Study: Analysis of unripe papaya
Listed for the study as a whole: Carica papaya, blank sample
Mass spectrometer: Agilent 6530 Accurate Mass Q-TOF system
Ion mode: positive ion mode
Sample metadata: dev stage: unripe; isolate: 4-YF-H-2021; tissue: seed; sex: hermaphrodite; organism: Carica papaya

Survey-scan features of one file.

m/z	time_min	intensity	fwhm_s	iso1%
228.193	36.99	3.6e4	7	-
226.178	36.99	2.4e4	7	20
417.363	36.99	7.1e3	9	32
244.188	36.99	2.4e4	7	16
229.196	37.00	5.7e3	7	-
686.196	37.40	7.8e3	23	46
391.281	37.53	8.8e3	137	-
228.196	37.58	5.1e3	2	-
226.178	37.60	4.2e3	34	-
239.126	37.62	5.2e3	32	-
685.197	37.74	1.3e4	50	-
687.195	37.74	4.5e3	30	-
684.196	37.82	1.9e4	49	-
284.292	37.84	1.5e4	7	21
686.195	37.86	1.0e4	31	-
363.249	38.02	9.3e3	8	26
832.233	38.05	4.3e3	69	-
341.301	38.16	5.6e3	8	-
360.315	38.16	4.8e3	8	21
376.338	38.19	4.3e3	8	22
359.312	38.19	1.8e4	9	-
684.196	38.31	7.0e3	20	-
685.197	38.36	4.5e3	20	-
628.189	38.37	5.7e3	6	61
363.250	38.45	5.5e3	18	-
343.281	38.53	4.4e3	7	-
163.073	38.54	4.6e3	116	-
239.126	38.54	4.7e3	115	-
510.410	38.56	1.3e4	20	-
511.414	38.65	4.7e3	20	-
933.766	39.19	5.8e3	38	-
536.160	39.90	5.2e3	19	-
458.416	39.98	9.6e3	15	-
486.429	39.98	5.3e3	15	-
485.426	40.02	1.5e4	16	-
445.403	40.03	9.3e3	16	-
429.380	40.05	4.5e3	16	-
427.374	40.06	8.9e4	16	29
444.400	40.06	3.1e4	16	-
185.115	40.06	4.7e3	16	-
371.312	40.07	9.4e3	8	29
611.179	40.12	8.1e3	30	-
612.177	40.13	6.0e3	28	-
610.178	40.19	1.2e4	31	-
391.281	40.22	3.6e5	9	24
149.021	40.22	3.8e4	9	9
113.131	40.22	7.8e3	9	15
449.336	40.22	6.6e3	17	37
279.156	40.23	1.2e4	10	-
429.236	40.23	6.2e3	8	-
167.032	40.23	5.1e3	9	12
422.322	40.26	5.8e3	14	32
568.558	40.36	5.5e3	15	-
834.231	40.50	4.4e3	175	-
832.232	40.56	6.5e3	173	-
568.452	40.65	7.5e3	27	41
833.232	40.69	5.0e3	173	-
702.206	40.72	4.5e3	8	69
758.214	40.76	1.1e4	57	-
516.420	40.77	2.7e4	14	-
760.213	40.78	6.2e3	58	-
759.214	40.80	7.8e3	58	-
517.424	40.80	8.5e3	14	-
447.342	40.91	4.7e3	16	-
628.369	40.93	7.2e3	45	47
338.338	41.17	3.1e4	12	-
339.341	41.19	7.8e3	11	-
663.449	41.26	4.4e3	38	-
261.107	41.90	4.4e3	51	-
182.960	42.67	7.2e3	20	-
225.985	42.68	4.3e3	18	-
224.988	42.69	4.4e3	14	-
151.033	42.70	1.6e4	27	-
223.986	42.70	1.4e4	18	-
168.048	42.71	8.1e3	24	-
110.008	42.71	2.5e4	27	-
112.006	42.72	5.6e3	24	-
127.022	42.72	1.2e4	27	-
111.009	42.73	5.8e3	21	-
239.964	42.92	4.2e3	30	-
198.937	42.92	6.2e3	26	21
125.985	42.98	1.3e4	39	-
84.959	42.98	9.6e3	37	-
142.999	43.00	6.8e3	35	-
922.010	43.82	2.2e4	1	22
